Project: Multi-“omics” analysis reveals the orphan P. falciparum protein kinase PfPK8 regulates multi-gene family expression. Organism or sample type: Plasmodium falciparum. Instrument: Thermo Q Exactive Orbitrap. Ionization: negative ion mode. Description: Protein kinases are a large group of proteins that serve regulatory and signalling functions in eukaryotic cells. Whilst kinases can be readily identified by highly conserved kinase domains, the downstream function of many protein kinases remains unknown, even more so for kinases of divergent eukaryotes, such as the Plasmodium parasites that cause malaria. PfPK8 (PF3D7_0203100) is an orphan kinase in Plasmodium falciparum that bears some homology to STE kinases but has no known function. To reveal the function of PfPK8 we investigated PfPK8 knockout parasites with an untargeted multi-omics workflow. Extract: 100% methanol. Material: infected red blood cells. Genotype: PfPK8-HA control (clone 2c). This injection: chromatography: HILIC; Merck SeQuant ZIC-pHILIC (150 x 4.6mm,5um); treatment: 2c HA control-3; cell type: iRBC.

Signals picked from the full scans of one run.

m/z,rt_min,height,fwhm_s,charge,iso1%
243.062,13.90,3.2e5,11,-,-
684.084,13.90,1.9e5,14,1,28
924.183,13.90,1.7e5,9,1,34
248.023,13.90,1.4e5,11,-,-
844.181,13.90,1.4e5,7,1,53
912.165,13.90,1.2e5,8,1,50
991.169,13.90,1.1e5,10,1,51
193.072,13.90,9.9e4,30,-,-
523.152,13.90,8.1e4,7,-,-
556.140,13.90,6.8e4,7,-,-
171.078,13.90,5.9e4,22,-,-
430.042,13.90,5.8e4,8,-,-
273.073,13.90,5.2e4,10,-,-
265.083,13.91,1.0e5,14,-,-
230.054,13.91,1.0e5,9,-,-
187.072,13.91,6.0e4,13,-,-
168.043,13.93,8.9e4,10,-,-
340.126,13.93,7.6e4,9,-,-
964.162,13.94,8.7e4,10,-,-
358.209,13.96,1.9e5,29,-,-
698.079,13.96,9.8e4,11,-,-
539.967,13.96,6.4e4,10,-,-
232.046,13.98,4.1e5,11,-,-
662.194,13.98,2.3e5,8,-,-
562.036,13.98,9.5e4,13,-,-
408.012,13.98,8.7e4,12,-,-
1147.197,13.99,3.4e5,9,2,143
568.156,13.99,1.4e5,15,-,-
609.140,13.99,9.0e4,9,-,-
662.604,14.01,1.3e5,6,-,-
410.027,14.01,1.3e5,15,-,-
165.526,14.01,1.1e5,13,-,-
969.688,14.02,3.5e5,12,1,39
469.063,14.02,1.9e5,9,-,-
608.138,14.04,2.7e5,14,-,-
121.041,14.04,2.0e5,16,-,-
151.021,14.04,1.8e5,8,-,-
107.690,14.04,1.8e5,14,-,-
661.922,14.04,9.6e4,6,-,-
306.134,14.05,3.6e5,13,-,-
150.525,14.05,1.4e5,12,-,-
369.987,14.05,1.3e5,12,-,-
145.062,14.05,1.2e5,10,-,-
776.094,14.05,9.2e4,8,-,-
424.155,14.05,8.8e4,12,-,-
152.549,14.05,7.0e4,6,-,-
107.686,14.05,6.1e4,5,-,-
288.066,14.07,4.4e5,13,-,-
114.936,14.07,3.3e5,186,-,-
1122.728,14.07,2.7e5,11,2,78
112.978,14.07,2.3e5,18,-,-
153.532,14.07,1.9e5,8,-,-
367.990,14.07,1.8e5,11,-,-
160.007,14.07,1.4e5,10,-,-
87.056,14.07,1.2e5,6,-,-
543.061,14.07,5.2e4,9,-,-
254.078,14.08,4.1e5,14,-,-
661.985,14.08,3.4e5,8,-,-
143.046,14.08,2.3e5,15,-,-
177.034,14.08,1.7e5,12,-,-
135.541,14.08,1.6e5,6,-,-
143.108,14.08,1.4e5,169,-,-
179.046,14.08,1.2e5,9,-,-
348.105,14.08,1.2e5,12,-,-
107.802,14.08,7.9e4,10,-,-
371.986,14.08,5.2e4,13,-,-
228.099,14.10,2.9e5,13,-,-
423.153,14.10,2.6e5,14,-,-
197.057,14.10,1.5e5,12,-,-
153.067,14.10,1.3e5,10,-,-
127.051,14.10,8.4e4,7,-,-
210.088,14.11,2.4e5,16,-,-
243.614,14.11,1.2e5,5,-,-
920.244,14.13,3.1e5,10,-,-
279.233,14.13,9.0e4,97,-,-
272.102,14.13,5.1e4,10,-,-
1098.255,14.14,1.4e5,9,2,104
1227.326,14.14,1.1e5,4,-,-
129.541,14.14,1.1e5,16,-,-
305.998,14.14,1.1e5,8,-,-
1251.800,14.14,8.2e4,7,2,122
306.018,14.16,5.1e5,14,-,-
337.044,14.16,2.0e5,13,-,-
260.088,14.16,7.0e4,12,-,-
331.040,14.16,6.7e4,7,-,-
242.140,14.16,6.0e4,32,-,-
689.184,14.18,8.7e4,8,-,-
636.144,14.18,8.2e4,10,-,-
329.062,14.18,7.8e4,11,-,-
211.076,14.19,2.7e5,16,-,-
842.166,14.19,1.6e5,10,-,-
112.974,14.19,1.2e5,7,-,-
344.031,14.19,9.5e4,14,-,-
518.160,14.19,8.9e4,8,-,-
363.098,14.19,8.7e4,5,-,-
242.187,14.19,5.8e4,13,-,-
185.082,14.19,5.7e4,5,-,-
94.980,14.21,4.7e5,208,-,-
459.257,14.21,4.1e5,16,1,22
121.029,14.21,2.8e5,127,-,-
1134.212,14.21,1.4e5,11,1,50
796.225,14.21,9.5e4,8,-,-
559.236,14.21,6.7e4,6,-,-
1180.772,14.21,6.6e4,4,-,-
637.141,14.21,5.6e4,12,-,-
1027.227,14.21,5.5e4,8,-,-
635.141,14.22,3.4e5,12,-,-
1085.273,14.22,2.3e5,8,1,58
193.035,14.22,1.5e5,14,-,-
478.090,14.22,1.3e5,13,-,-
302.100,14.22,1.3e5,11,-,-
942.225,14.22,6.1e4,8,-,-
418.069,14.24,2.3e5,9,1,18
400.031,14.24,1.5e5,11,-,-
517.110,14.24,9.0e4,9,-,-
404.045,14.24,7.6e4,11,-,-
843.167,14.24,6.3e4,7,-,-
228.064,14.24,6.1e4,9,-,-
180.059,14.24,6.0e4,12,-,-
508.122,14.24,5.3e4,3,-,-
110.985,14.25,3.5e5,10,-,-
161.057,14.25,3.1e5,9,-,-
487.305,14.25,2.6e5,19,1,28
651.168,14.25,2.4e5,6,1,31
143.035,14.25,2.2e5,13,-,-
291.049,14.25,2.0e5,7,-,-
943.218,14.25,1.7e5,7,1,42
274.105,14.25,1.6e5,11,-,-
242.052,14.25,1.6e5,11,-,-
489.142,14.25,1.4e5,17,-,-
428.178,14.25,1.2e5,9,-,-
563.321,14.25,1.0e5,7,-,-
103.999,14.25,8.0e4,9,-,-
149.046,14.25,6.9e4,7,-,-
1250.300,14.25,6.6e4,6,-,-
127.897,14.25,6.0e4,12,-,-
359.119,14.25,5.8e4,7,-,-
102.056,14.27,4.1e5,6,-,-
215.033,14.27,3.3e5,10,-,-
113.024,14.27,3.1e5,13,-,-
468.130,14.27,1.4e5,13,1,28
391.136,14.27,1.1e5,9,-,-
800.171,14.27,9.8e4,7,-,-
187.097,14.27,7.7e4,11,-,-
632.173,14.27,7.2e4,8,-,-
310.114,14.27,6.3e4,6,-,-
169.098,14.27,6.2e4,37,-,-
583.098,14.27,5.5e4,6,-,-
217.030,14.29,1.1e5,8,-,-
713.473,14.29,9.4e4,9,-,-
389.131,14.29,8.7e4,8,-,-
602.164,14.29,6.2e4,4,-,-
174.041,14.30,2.0e5,10,-,-
273.073,14.30,1.4e5,12,-,-
640.140,14.30,1.4e5,9,-,-
401.015,14.32,5.3e5,10,1,15
112.994,14.32,3.0e5,18,-,-
348.091,14.32,1.1e5,7,-,-
258.038,14.32,9.6e4,9,-,-
132.041,14.32,5.9e4,5,-,-
116.959,14.32,5.2e4,9,-,-
112.978,14.33,2.3e5,20,-,-
298.114,14.33,1.3e5,9,-,-
250.093,14.33,1.2e5,9,-,-
131.091,14.33,1.0e5,12,-,-
801.225,14.33,6.5e4,5,-,-
193.072,14.33,6.0e4,11,-,-
214.145,14.33,5.9e4,13,-,-
491.081,14.33,5.6e4,10,-,-
228.124,14.33,5.2e4,28,-,-
475.112,14.35,1.7e5,15,-,-
563.179,14.35,1.7e5,12,-,-
197.022,14.35,8.8e4,13,-,-
343.126,14.35,6.1e4,10,-,-
157.087,14.35,5.3e4,9,-,-
875.261,14.35,5.1e4,6,-,-
386.237,14.37,1.5e5,32,-,-
741.499,14.37,8.4e4,12,-,-
497.093,14.37,7.5e4,7,-,-
328.126,14.37,5.4e4,17,-,-
256.095,14.38,2.2e5,11,-,-
337.064,14.38,1.5e5,17,-,-
103.059,14.38,1.1e5,14,-,-
826.558,14.38,8.9e4,13,-,-
498.146,14.38,7.7e4,6,-,-
421.113,14.38,7.5e4,10,-,-
386.131,14.38,7.4e4,12,-,-
314.136,14.40,4.2e5,10,1,22
572.183,14.40,1.1e5,8,-,-
325.184,14.40,7.3e4,6,-,-
350.120,14.41,2.7e5,10,-,-
319.099,14.41,1.2e5,12,-,-
184.002,14.41,1.1e5,19,-,-
245.971,14.41,7.1e4,13,-,-
214.036,14.41,7.1e4,9,-,-
269.249,14.41,6.6e4,25,-,-
219.175,14.43,9.3e4,27,-,-
134.865,14.43,7.1e4,23,-,-
168.028,14.45,4.9e5,22,-,-
331.056,14.45,3.8e5,14,-,-
